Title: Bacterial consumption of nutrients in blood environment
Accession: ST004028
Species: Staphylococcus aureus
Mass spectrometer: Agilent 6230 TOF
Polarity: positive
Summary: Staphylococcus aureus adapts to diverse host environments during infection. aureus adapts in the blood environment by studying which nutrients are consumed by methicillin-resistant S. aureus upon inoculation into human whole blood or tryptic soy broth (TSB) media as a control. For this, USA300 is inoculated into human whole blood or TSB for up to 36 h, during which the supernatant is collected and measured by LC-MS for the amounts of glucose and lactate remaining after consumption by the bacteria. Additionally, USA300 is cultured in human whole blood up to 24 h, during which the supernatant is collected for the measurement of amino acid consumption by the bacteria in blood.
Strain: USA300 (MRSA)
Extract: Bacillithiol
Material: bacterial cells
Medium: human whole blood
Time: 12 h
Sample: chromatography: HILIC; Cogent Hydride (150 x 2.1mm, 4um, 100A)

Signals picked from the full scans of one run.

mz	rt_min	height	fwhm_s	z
250.185	11.52	8.0e3	18	-
172.191	11.52	7.9e3	42	-
158.968	11.53	1.7e4	60	-
143.152	11.53	1.5e4	51	-
327.135	11.53	1.2e4	39	-
86.097	11.53	1.1e4	66	-
268.152	11.53	1.1e4	9	-
149.022	11.55	4.1e4	77	1
184.078	11.55	1.6e4	9	-
177.144	11.55	1.1e4	26	-
174.090	11.55	1.0e4	16	-
252.172	11.55	9.3e3	5	-
57.072	11.55	8.5e3	82	-
285.113	11.55	7.9e3	37	-
133.089	11.57	4.9e4	50	-
131.576	11.57	1.5e4	14	-
293.167	11.57	1.1e4	29	-
178.128	11.58	4.9e4	29	-
255.110	11.58	9.2e3	30	-
158.156	11.60	1.6e4	52	-
284.009	11.60	1.0e4	12	-
170.130	11.62	1.5e4	9	-
311.142	11.62	1.4e4	25	-
485.266	11.62	1.2e4	114	-
351.996	11.62	8.6e3	12	-
266.163	11.63	1.9e4	30	-
391.087	11.63	1.2e4	35	-
327.139	11.63	1.2e4	12	-
165.107	11.63	1.2e4	20	-
353.138	11.63	9.5e3	24	-
143.069	11.63	8.1e3	37	-
124.079	11.65	4.3e4	59	-
116.112	11.65	2.6e4	15	-
287.100	11.65	1.0e4	40	-
121.121	11.67	4.4e4	11	-
160.091	11.67	3.2e4	10	2
87.057	11.67	2.9e4	57	-
155.130	11.67	1.9e4	21	-
319.171	11.67	1.8e4	11	1
166.103	11.67	1.1e4	18	-
